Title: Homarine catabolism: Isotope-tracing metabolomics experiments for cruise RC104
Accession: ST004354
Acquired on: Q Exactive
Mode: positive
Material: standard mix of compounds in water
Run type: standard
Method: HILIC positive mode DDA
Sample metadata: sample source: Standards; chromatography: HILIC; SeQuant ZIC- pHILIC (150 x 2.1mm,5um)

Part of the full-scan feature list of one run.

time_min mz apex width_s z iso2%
16.58 398.9674 6.4e3 42 - -
16.60 161.1648 1.2e4 21 - -
16.60 230.0844 7.9e3 12 - -
16.60 318.9874 6.9e3 24 - -
16.60 238.9418 6.9e3 8 - -
16.60 166.0733 6.0e3 28 - -
16.60 214.2542 5.8e3 11 - -
16.62 187.1441 1.2e4 26 - -
16.62 73.0777 9.0e3 21 - -
16.62 142.1226 8.1e3 24 - -
16.62 101.0349 5.8e3 18 - -
16.64 256.9756 1.0e4 129 - -
16.64 112.1123 8.9e3 31 - -
16.64 179.0103 8.0e3 36 - -
16.64 138.0549 7.4e3 46 - -
16.64 136.9463 7.4e3 18 - -
16.64 289.0094 7.3e3 13 - -
16.64 396.3946 6.4e3 19 - -
16.64 245.9684 6.3e3 11 - -
16.64 324.2166 6.2e3 12 - -
16.67 159.1491 1.1e4 29 - -
16.67 161.9988 1.1e4 260 - -
16.67 225.9840 8.1e3 133 - -
16.67 101.0794 7.9e3 39 - -
16.67 115.5573 7.5e3 14 - -
16.67 128.1434 7.4e3 16 - -
16.67 230.2477 7.0e3 21 - -
16.69 226.1801 9.7e3 33 - -
16.69 87.0558 6.7e3 25 - -
16.69 202.0309 5.9e3 21 - -
16.69 140.1262 5.8e3 32 - -
16.72 143.0814 9.1e3 30 - -
16.72 105.0702 7.9e3 78 - -
16.72 174.1238 6.6e3 7 - -
16.74 436.3419 9.1e3 44 - -
16.74 162.9844 8.3e3 64 - -
16.74 95.5459 8.0e3 19 - -
16.74 252.9306 6.4e3 24 - -
16.74 333.9306 6.0e3 17 - -
16.74 126.0663 5.8e3 8 - -
16.76 226.9364 5.8e3 17 - -
16.78 228.2321 9.7e3 35 - -
16.78 183.1604 7.4e3 11 - -
16.81 170.0269 7.6e3 77 - -
16.81 145.1416 6.8e3 21 - -
16.83 201.0012 8.9e3 37 - -
16.83 186.1852 8.5e3 31 - -
16.83 149.1172 6.6e3 18 - -
16.85 78.9563 6.5e3 20 - -
16.87 99.1002 7.0e3 38 - -
16.90 222.1123 6.4e3 19 - -
16.90 301.9518 6.2e3 18 - -
16.92 142.0043 1.1e4 50 - -
16.92 179.0637 6.8e3 15 - -
16.92 321.9009 6.3e3 10 - -
16.94 290.2687 7.8e3 65 - -
16.94 75.0941 7.0e3 13 - -
16.94 258.9286 6.5e3 23 - -
16.94 146.0811 6.2e3 21 - -
16.94 150.0266 6.1e3 14 - -
16.97 198.0100 2.1e4 7 - -
16.97 238.9418 7.8e3 29 - -
16.97 102.0666 7.4e3 11 - -
16.97 150.0774 6.9e3 32 - -
16.97 104.0372 6.8e3 14 - -
16.97 289.0094 6.8e3 13 - -
16.97 420.3316 6.5e3 36 - -
16.99 311.9660 1.0e4 97 - -
16.99 202.9179 7.7e3 62 - -
16.99 214.9359 7.2e3 39 - -
16.99 336.3257 6.2e3 10 - -
17.02 98.0798 9.7e3 39 - -
17.02 434.9293 8.6e3 43 - -
17.02 259.9839 8.0e3 28 - -
17.04 389.9052 6.2e3 18 - -
17.08 285.1999 7.4e3 25 - -
17.08 223.0501 7.3e3 53 - -
17.08 260.0212 7.0e3 46 - -
17.08 202.0308 5.9e3 10 - -
17.11 174.1237 6.8e3 19 - -
17.11 99.9710 6.4e3 13 - -
17.11 352.9800 6.3e3 7 - -
17.11 87.0558 5.8e3 26 - -
17.13 178.9627 8.5e3 74 - -
17.13 143.0815 7.3e3 11 - -
17.15 178.1226 8.0e3 47 - -
17.15 268.9770 6.9e3 25 - -
17.15 115.0594 6.6e3 15 - -
17.15 229.1990 6.2e3 38 - -
17.17 103.0869 9.0e3 74 - -
17.17 252.9307 7.3e3 18 - -
17.17 101.0349 6.7e3 25 - -
17.17 244.1906 6.2e3 28 - -
17.17 99.0407 5.9e3 17 - -
17.17 194.9403 5.7e3 18 - -
17.20 149.0596 7.2e3 25 - -
17.20 101.0794 7.2e3 33 - -
17.20 170.0269 6.6e3 21 - -
17.20 492.3233 6.6e3 14 - -
17.22 122.9698 1.2e4 68 - -
17.22 102.0666 7.4e3 30 - -
17.22 89.0602 6.9e3 18 - -
17.22 99.0920 6.9e3 21 - -
17.25 245.9684 6.5e3 31 - -
17.27 358.2010 1.3e4 154 - -
17.27 165.1467 9.5e3 50 - -
17.27 230.0844 8.9e3 49 - -
17.27 129.1023 8.6e3 172 - -
17.27 269.9738 7.1e3 45 - -
17.27 178.9029 6.6e3 17 - -
17.29 453.9739 7.9e3 29 - -
17.29 136.9462 6.8e3 36 - -
17.29 83.0861 6.0e3 56 - -
17.31 226.9364 7.3e3 58 - -
17.31 144.0518 7.2e3 70 - -
17.31 149.1172 6.0e3 9 - -
17.31 321.9007 5.9e3 14 - -
17.36 75.0941 9.2e3 21 - -
17.36 254.9193 6.4e3 22 - -
17.36 334.9647 6.1e3 35 - -
17.39 197.1284 8.0e3 27 - -
17.39 78.9563 7.5e3 29 - -
17.39 318.9873 7.2e3 25 - -
17.39 125.0822 7.1e3 39 - -
17.39 375.1159 6.7e3 39 - -
17.39 157.1335 6.5e3 14 - -
17.39 180.9975 5.9e3 21 - -
17.39 375.9425 5.7e3 13 - -
17.41 317.9532 8.3e3 58 - -
17.43 389.9052 8.8e3 8 - -
17.43 126.0662 6.2e3 10 - -
17.46 217.1069 6.7e3 43 - -
17.46 188.9415 5.8e3 13 - -
17.48 521.3583 6.0e3 15 - -
17.50 142.0055 9.4e3 57 - -
17.50 104.0372 6.0e3 24 - -
17.53 327.9435 9.4e3 174 - -
17.53 76.0763 8.1e3 95 - -
17.53 140.0168 7.6e3 63 - -
17.53 238.9508 5.9e3 11 - -
17.55 156.9826 1.6e4 40 - -
17.55 203.0276 8.4e3 12 - -
17.55 355.3680 7.9e3 22 - -
17.55 186.1853 7.6e3 21 - -
17.55 73.0783 7.2e3 62 - -
17.55 414.9804 6.8e3 5 - -
17.55 165.1467 5.8e3 11 - -
17.57 123.1121 9.1e3 45 - -
17.57 175.1229 7.2e3 22 - -
17.57 243.0075 5.9e3 11 - -
17.59 144.0366 7.7e3 30 - -
17.59 420.3316 7.3e3 26 - -
17.59 202.0309 7.2e3 23 - -
17.62 162.1277 7.8e3 29 - -
17.62 75.0941 6.8e3 23 - -
17.64 101.0349 8.5e3 23 - -
17.64 259.9840 8.1e3 30 - -
17.64 214.2544 6.7e3 22 - -
17.64 220.9900 6.4e3 21 - -
17.64 99.0407 6.0e3 19 - -
17.64 146.0368 5.9e3 14 - -
17.66 99.0921 6.4e3 15 - -
17.69 198.0092 2.5e4 31 - -
17.69 140.0818 6.9e3 17 - -
17.69 252.1441 6.9e3 8 - -
17.69 492.3235 6.5e3 40 - -
17.71 142.0040 9.6e3 79 - -
17.71 213.9246 7.5e3 32 - -
17.71 252.9307 6.6e3 21 - -
17.71 165.0509 6.3e3 27 - -
17.71 273.9600 5.8e3 14 - -
17.73 152.0567 8.3e3 49 - -
17.73 100.0509 6.4e3 14 - -
17.73 198.1277 6.4e3 29 - -
17.75 98.9846 9.8e3 134 - -
17.75 436.3418 8.6e3 21 - -
17.75 142.9963 6.1e3 11 - -
17.75 449.9104 5.9e3 22 - -
17.78 170.9253 8.5e3 155 - -
17.78 87.0558 7.9e3 67 - -
17.78 83.5364 7.6e3 22 - -
17.78 151.0964 7.5e3 21 - -
17.78 269.9738 5.9e3 14 - -
17.80 256.2633 1.2e4 105 - -
17.80 88.0888 1.1e4 39 - -
17.80 199.1693 8.6e3 34 - -
17.82 229.1990 7.4e3 15 - -
17.82 290.2687 6.9e3 46 - -
17.85 437.9963 9.0e3 88 - -
17.85 90.1112 8.6e3 10 - -
17.85 389.9054 7.3e3 33 - -
17.85 88.0220 7.1e3 22 - -
17.85 318.9874 6.5e3 13 - -
17.85 81.5211 6.2e3 8 - -
17.87 99.1002 8.0e3 36 - -
17.87 186.1852 7.5e3 17 - -
17.87 202.9179 7.0e3 28 - -
17.87 244.1906 6.6e3 32 - -
17.89 182.1652 7.5e3 20 - -
17.89 180.9639 6.6e3 10 - -
17.89 160.0124 6.5e3 11 - -
17.89 245.9684 6.0e3 17 - -
17.92 273.2534 2.0e4 275 - -
17.92 520.3549 1.6e4 281 - -
17.92 163.0753 9.8e3 199 - -
17.92 211.1076 9.3e3 134 - -
17.92 203.0276 7.5e3 11 - -
17.92 188.9414 6.0e3 22 - -
17.94 165.0639 2.1e4 11 - -
17.94 254.9655 8.3e3 110 - -
17.94 170.0269 7.4e3 38 - -
17.94 220.9900 6.6e3 12 - -
17.94 270.0110 6.5e3 10 - -
17.94 414.9802 6.4e3 28 - -
17.94 179.0637 6.2e3 17 - -
17.94 126.0663 6.1e3 40 - -
17.94 120.0326 5.7e3 9 - -
17.97 198.0092 2.5e4 30 - -
17.97 243.2066 1.1e4 81 - -
17.97 406.9169 7.6e3 21 - -
17.97 101.0794 7.5e3 59 - -
17.97 96.0529 7.1e3 28 - -
17.99 99.0407 7.5e3 13 - -
17.99 224.9789 6.2e3 18 - -
18.01 289.0095 9.1e3 99 - -
18.01 122.9697 8.6e3 25 - -
18.01 434.9293 8.0e3 27 - -
18.01 232.1142 6.5e3 9 - -
18.01 123.1126 6.2e3 11 - -
18.04 83.0861 7.6e3 17 - -
18.04 203.0066 6.6e3 8 - -
18.04 184.0373 6.3e3 10 - -
18.06 184.1808 7.1e3 37 - -
18.10 140.0168 7.6e3 21 - -
18.10 361.9191 7.4e3 10 - -
18.10 125.0823 6.8e3 28 - -
18.10 392.2873 6.0e3 13 - -
18.13 162.9844 8.2e3 41 - -
18.13 453.9740 7.1e3 32 - -
18.13 133.1335 6.2e3 13 - -
18.15 260.0213 1.0e4 55 - -
18.15 178.1226 8.0e3 66 - -
18.15 271.0079 7.8e3 24 - -
18.15 270.0109 6.2e3 11 - -
18.17 208.1696 7.2e3 24 - -
18.17 252.1440 6.9e3 9 - -
18.17 420.3316 6.7e3 10 - -
18.17 245.9685 5.9e3 10 - -
18.20 324.2167 1.0e4 264 - -
18.20 217.1069 7.1e3 38 - -
18.20 285.2000 7.0e3 26 - -
18.20 178.9030 5.9e3 13 - -
18.22 129.1023 8.4e3 111 - -
18.22 224.9873 6.4e3 20 - -
18.25 203.0276 8.3e3 85 - -
18.25 225.9840 7.8e3 80 - -
18.25 222.1123 7.6e3 15 - -
18.25 188.9233 7.3e3 24 - -
18.25 105.0743 6.9e3 51 - -
18.27 179.0103 6.7e3 24 - -
18.27 128.1071 5.7e3 17 - -
18.29 229.1990 7.7e3 31 - -
18.29 378.9545 6.3e3 15 - -
18.29 100.0510 6.0e3 10 - -
18.31 102.5359 9.7e3 20 - -
18.31 220.9900 6.3e3 38 - -
18.31 320.1092 6.0e3 14 - -
18.34 337.9400 1.1e4 142 - -
18.34 88.0886 9.0e3 37 - -
18.34 99.0921 8.9e3 42 - -
18.34 98.0798 8.2e3 38 - -
18.34 101.1077 7.5e3 52 - -
18.34 327.9436 7.1e3 7 - -
18.34 406.9170 6.5e3 14 - -
18.34 183.1605 6.4e3 13 - -
18.36 156.9826 1.8e4 49 - -
18.36 170.0270 9.8e3 23 - -
18.36 187.9448 6.4e3 22 - -
18.39 258.9872 7.1e3 74 - -
18.39 492.3237 6.3e3 35 - -
18.39 180.9640 6.2e3 20 - -
18.41 198.0093 2.6e4 18 - -
18.41 243.0075 7.3e3 13 - -
18.41 224.9412 5.9e3 17 - -
18.44 151.0964 8.0e3 15 - -
18.44 81.5211 7.3e3 14 - -
18.44 83.0861 7.1e3 24 - -
18.46 226.1589 8.0e3 87 - -
18.46 101.0349 6.9e3 47 - -
18.46 202.9971 6.0e3 10 - -
18.48 165.0640 2.2e4 41 - -
18.48 181.0477 2.1e4 38 - -
18.48 122.9687 1.3e4 15 - -
18.48 89.0602 8.8e3 42 - -
18.48 72.0492 8.4e3 8 - -
18.48 74.0635 6.7e3 8 - -
18.51 95.0860 1.0e4 289 - -
18.51 271.0079 8.6e3 37 - -
18.51 150.0267 8.0e3 91 - -
18.51 307.9561 7.8e3 40 - -
18.53 214.2536 7.9e3 15 - -
18.53 142.0052 7.5e3 7 - -
18.53 88.0221 6.8e3 15 - -
18.53 134.0964 6.4e3 46 - -
18.55 142.0035 1.4e4 7 - -
18.55 436.3421 1.2e4 38 - -
18.55 213.9245 1.1e4 46 - -
18.55 378.9546 8.1e3 28 - -
18.55 181.1627 7.6e3 22 - -
18.55 334.9648 7.6e3 29 - -
18.55 389.9053 7.2e3 30 - -
18.55 420.3314 7.1e3 20 - -
18.55 75.0941 6.9e3 43 - -
18.55 168.1230 6.5e3 24 - -
18.55 252.1440 6.1e3 18 - -
18.58 215.0866 1.7e4 275 - -
18.58 186.1852 1.0e4 69 - -
18.58 73.0785 9.8e3 55 - -
18.58 320.1094 8.5e3 8 - -
18.58 140.1263 6.8e3 25 - -
18.60 105.0702 6.9e3 24 - -
18.60 208.1696 6.3e3 5 - -
18.62 156.9454 7.5e3 14 - -
18.62 99.1002 7.3e3 25 - -
18.62 142.9963 6.8e3 28 - -
18.64 226.9364 7.3e3 30 - -
18.64 303.9524 6.5e3 13 - -
18.67 245.9685 8.9e3 21 - -
18.67 449.9106 6.3e3 27 - -
18.69 199.1804 1.1e4 49 - -
18.69 200.9506 8.6e3 99 - -
18.69 318.9874 7.5e3 11 - -
18.69 96.0561 6.7e3 38 - -
18.69 120.0327 6.5e3 7 - -
18.69 160.0123 6.4e3 10 - -
18.72 384.4027 1.5e4 97 - -
18.72 109.1015 1.0e4 99 - -
18.72 83.5364 7.1e3 13 - -
18.72 173.0169 6.8e3 31 - -
18.72 76.0763 6.7e3 18 - -
18.72 361.9192 6.0e3 11 - -
18.74 88.0889 9.9e3 27 - -
18.74 228.2321 7.5e3 20 - -
18.74 406.9171 7.3e3 11 - -
18.74 99.0408 6.5e3 7 - -
18.74 144.0366 6.3e3 55 - -
18.76 317.0779 8.7e3 18 - -
18.76 290.2688 7.8e3 23 - -
18.76 120.0431 7.0e3 13 - -
18.76 172.9584 6.8e3 21 - -
18.76 116.0821 5.9e3 13 - -
18.79 144.0518 8.5e3 130 - -
18.79 225.9841 6.8e3 13 - -
18.81 259.9628 1.7e4 98 - -
18.81 256.9756 9.8e3 116 - -
18.81 211.9518 6.6e3 17 - -
18.81 136.9462 6.2e3 13 - -
18.83 317.9532 9.8e3 92 - -
18.83 202.0309 7.8e3 54 - -
18.86 142.0041 8.0e3 46 - -
18.86 333.9306 6.7e3 15 - -
18.86 146.0368 6.1e3 24 - -
18.88 105.0450 1.7e4 100 - -
18.88 105.0743 7.7e3 18 - -
18.88 187.9448 6.2e3 17 - -
18.91 138.0274 7.6e3 24 - -
18.91 229.1990 7.5e3 48 - -
18.91 270.0110 7.0e3 65 - -
18.91 156.9454 6.9e3 90 - -
18.91 321.9008 6.8e3 35 - -
18.91 179.0637 6.5e3 17 - -
18.91 496.9171 6.3e3 21 - -
18.91 256.9836 5.9e3 31 - -
18.93 84.0813 7.3e3 33 - -
18.93 453.9739 6.9e3 13 - -
18.93 149.1172 6.5e3 25 - -
18.93 98.0798 6.3e3 20 - -
18.95 389.9052 8.1e3 11 - -
18.95 300.9653 6.5e3 11 - -
18.97 140.0668 9.0e3 85 - -
18.97 258.9873 7.8e3 22 - -
18.97 123.1119 7.7e3 50 - -
18.97 220.9900 6.9e3 17 - -
18.97 361.9191 6.9e3 11 - -
18.97 245.9684 5.7e3 10 - -
18.99 254.9654 8.2e3 35 - -
18.99 252.9306 6.2e3 11 - -
18.99 200.0050 5.9e3 26 - -
19.02 142.0053 9.1e3 18 - -
19.02 180.9639 8.0e3 96 - -
19.02 406.9169 6.7e3 29 - -
19.02 83.0381 6.5e3 23 - -
19.05 102.5359 9.9e3 35 - -
19.05 226.9364 6.0e3 32 - -
19.07 122.9695 1.1e4 46 - -
19.07 112.0873 6.8e3 15 - -
19.07 83.0861 6.8e3 50 - -
19.07 208.1696 6.7e3 32 - -
19.07 229.0721 6.2e3 22 - -
19.07 74.0634 5.9e3 13 - -
